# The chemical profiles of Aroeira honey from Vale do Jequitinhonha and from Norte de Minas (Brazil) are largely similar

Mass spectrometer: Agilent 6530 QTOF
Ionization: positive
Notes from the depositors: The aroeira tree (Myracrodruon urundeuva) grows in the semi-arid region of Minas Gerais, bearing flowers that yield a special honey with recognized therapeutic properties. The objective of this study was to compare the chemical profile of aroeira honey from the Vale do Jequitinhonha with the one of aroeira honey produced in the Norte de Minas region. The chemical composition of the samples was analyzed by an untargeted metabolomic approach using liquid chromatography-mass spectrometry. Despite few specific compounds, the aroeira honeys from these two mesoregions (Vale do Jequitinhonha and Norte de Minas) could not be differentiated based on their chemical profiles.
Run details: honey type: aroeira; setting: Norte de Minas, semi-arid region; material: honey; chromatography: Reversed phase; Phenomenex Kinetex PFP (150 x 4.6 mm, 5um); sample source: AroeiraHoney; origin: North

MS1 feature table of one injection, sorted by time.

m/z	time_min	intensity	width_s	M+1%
173.029	2.76	2.5e3	15	-
289.051	2.76	1.7e3	15	-
368.111	2.76	1.5e3	7	-
273.030	2.76	1.4e3	10	-
137.018	2.76	1.4e3	10	-
275.994	2.76	1.4e3	19	-
174.046	2.76	1.3e3	10	-
533.157	2.76	1.2e3	2	-
156.959	2.76	1.1e3	7	-
164.986	2.76	1.1e3	8	-
228.981	2.76	1.0e3	3	-
263.564	2.76	9.5e2	5	-
187.018	2.76	3.4e3	25	-
167.021	2.76	2.6e3	8	-
136.044	2.76	1.9e3	4	-
283.038	2.76	1.7e3	15	-
152.023	2.76	1.5e3	8	-
310.139	2.76	1.3e3	5	-
183.023	2.76	1.3e3	7	-
129.010	2.76	1.2e3	5	-
295.064	2.76	1.1e3	4	-
132.102	2.76	1.1e3	6	-
595.074	2.76	1.0e3	8	-
231.016	2.76	1.0e3	4	-
152.986	2.77	3.3e3	20	-
146.023	2.77	3.0e3	15	-
282.073	2.77	2.2e3	8	-
417.048	2.77	1.5e3	26	-
131.017	2.77	1.5e3	16	-
142.994	2.77	1.3e3	12	-
187.972	2.77	1.2e3	9	-
296.578	2.78	1.9e3	6	-
354.111	2.78	1.5e3	6	-
156.022	2.78	1.4e3	9	-
176.968	2.78	1.4e3	9	-
144.022	2.78	1.2e3	8	-
589.126	2.78	1.1e3	12	-
101.024	2.78	1.0e3	12	-
427.072	2.78	9.9e2	8	-
199.020	2.79	1.8e3	14	-
188.971	2.79	1.2e3	17	-
318.130	2.79	1.2e3	5	-
113.023	2.79	1.1e3	32	-
241.069	2.79	1.1e3	4	-
172.099	2.79	1.1e3	5	-
236.991	2.79	1.0e3	10	-
265.076	2.79	9.5e2	3	-
215.051	2.80	4.0e3	7	28
597.110	2.80	2.7e3	21	-
182.537	2.80	1.8e3	9	-
114.998	2.80	1.7e3	26	-
264.078	2.80	1.6e3	5	-
279.160	2.80	1.5e3	15	-
243.018	2.80	1.2e3	2	-
176.034	2.80	1.1e3	5	-
114.948	2.81	4.1e3	27	-
296.076	2.81	4.1e3	6	-
307.063	2.81	2.8e3	5	-
325.023	2.81	1.5e3	7	-
287.073	2.81	1.4e3	6	-
175.021	2.81	1.3e3	4	-
244.944	2.81	1.1e3	5	-
608.192	2.81	1.0e3	5	-
292.140	2.81	3.3e3	9	-
145.010	2.81	2.9e3	26	-
140.986	2.81	2.4e3	24	-
309.051	2.81	2.4e3	10	-
249.033	2.81	2.3e3	7	-
465.069	2.81	2.2e3	6	-
170.034	2.81	2.2e3	7	-
230.103	2.81	2.0e3	13	-
280.132	2.81	1.9e3	10	-
415.103	2.81	1.7e3	6	-
348.097	2.81	1.6e3	5	-
302.145	2.81	1.5e3	9	-
157.049	2.81	1.4e3	8	-
192.043	2.81	1.2e3	4	-
441.182	2.81	1.2e3	8	-
144.026	2.81	1.1e3	4	-
189.009	2.82	3.5e3	8	-
185.039	2.82	2.9e3	23	-
307.060	2.82	2.5e3	14	-
110.012	2.82	1.9e3	20	-
397.095	2.82	1.7e3	6	-
198.087	2.82	1.6e3	12	-
627.122	2.82	1.1e3	5	-
599.113	2.82	1.1e3	4	-
169.051	2.82	9.6e2	8	-
125.021	2.83	3.0e3	8	-
241.028	2.83	1.7e3	18	-
198.091	2.83	1.7e3	10	-
133.050	2.83	1.5e3	7	-
204.979	2.83	1.3e3	10	-
581.092	2.83	1.1e3	7	-
382.149	2.83	1.0e3	8	-
110.048	2.84	3.9e3	6	-
128.987	2.84	2.4e3	7	-
252.956	2.84	1.8e3	22	-
295.061	2.84	1.5e3	5	-
112.991	2.84	1.5e3	8	-
289.001	2.84	1.4e3	7	-
300.979	2.84	1.3e3	6	-
205.029	2.84	1.3e3	10	-
325.110	2.84	1.2e3	5	-
307.102	2.84	1.1e3	6	-
112.955	2.84	1.1e3	7	-
207.031	2.84	1.0e3	6	-
129.053	2.84	9.7e2	4	-
158.082	2.85	2.2e3	9	-
156.956	2.85	1.4e3	7	-
481.076	2.85	1.0e3	4	-
390.138	2.86	1.9e3	7	-
325.070	2.86	1.4e3	8	-
245.057	2.86	1.3e3	5	-
453.029	2.86	1.2e3	12	-
415.058	2.86	1.1e3	5	-
273.108	2.86	1.1e3	5	-
486.182	2.86	1.1e3	12	-
291.040	2.87	2.8e3	17	-
451.031	2.87	2.7e3	23	-
305.083	2.87	2.7e3	16	-
422.166	2.87	2.1e3	9	-
126.970	2.87	1.6e3	20	-
129.018	2.87	1.3e3	4	-
559.100	2.87	1.3e3	6	-
361.078	2.87	1.3e3	3	-
303.068	2.87	1.0e3	11	-
436.064	2.87	9.8e2	5	-
155.951	2.87	9.7e2	14	-
335.132	2.87	3.5e3	9	-
101.008	2.87	2.1e3	17	-
286.093	2.87	1.6e3	15	-
437.124	2.87	1.4e3	9	-
280.996	2.87	1.3e3	12	-
156.021	2.87	1.2e3	15	-
257.063	2.87	1.2e3	4	-
144.958	2.87	9.9e2	3	-
112.076	2.88	2.5e3	5	-
130.992	2.88	2.2e3	25	-
231.020	2.88	1.4e3	8	-
301.051	2.88	1.3e3	13	-
599.108	2.88	1.2e3	16	-
187.079	2.88	1.0e3	8	-
168.959	2.89	1.6e3	8	-
301.014	2.89	1.5e3	18	-
369.077	2.89	1.3e3	10	-
114.969	2.89	1.2e3	17	-
273.068	2.89	1.2e3	5	-
350.114	2.89	1.1e3	9	-
499.148	2.89	1.1e3	6	-
231.086	2.89	1.0e3	6	-
108.045	2.90	3.7e3	9	-
393.101	2.90	2.1e3	10	-
112.993	2.90	1.4e3	21	-
120.054	2.90	1.3e3	5	-
185.005	2.90	1.2e3	5	-
142.087	2.90	1.1e3	13	-
511.163	2.90	9.5e2	22	-
509.152	2.91	1.9e3	19	-
333.079	2.91	1.7e3	6	-
159.023	2.91	1.6e3	12	-
309.047	2.91	1.5e3	7	-
427.079	2.91	1.5e3	3	-
156.958	2.91	1.2e3	11	-
129.008	2.91	1.1e3	3	-
332.967	2.92	2.1e3	9	-
205.060	2.92	1.7e3	6	-
379.176	2.92	1.6e3	7	-
254.994	2.92	1.5e3	11	-
188.093	2.92	1.5e3	10	-
236.151	2.92	1.5e3	7	-
399.080	2.92	1.5e3	11	-
198.111	2.92	1.4e3	11	-
102.998	2.92	1.2e3	17	-
160.096	2.92	1.1e3	9	-
497.058	2.92	3.0e3	20	-
279.125	2.92	1.3e3	5	-
143.083	2.92	1.1e3	10	-
313.101	2.92	1.1e3	4	-
381.145	2.93	3.1e3	98	-
189.014	2.93	1.6e3	5	-
244.118	2.93	1.4e3	6	-
279.040	2.94	2.5e3	20	-
437.056	2.94	2.4e3	26	-
272.965	2.94	2.4e3	25	-
126.056	2.94	2.2e3	6	-
346.086	2.94	1.8e3	6	-
277.053	2.94	1.8e3	2	-
130.050	2.94	1.8e3	10	-
423.112	2.94	1.2e3	7	-
137.014	2.94	1.2e3	4	-
350.111	2.94	1.1e3	5	-
445.087	2.94	1.1e3	6	-
180.066	2.95	2.4e3	4	-
234.149	2.95	1.0e3	5	-
348.100	2.96	2.2e3	13	-
136.076	2.96	2.0e3	5	-
287.076	2.96	1.4e3	7	-
212.925	2.96	1.2e3	17	-
322.150	2.96	1.2e3	11	-
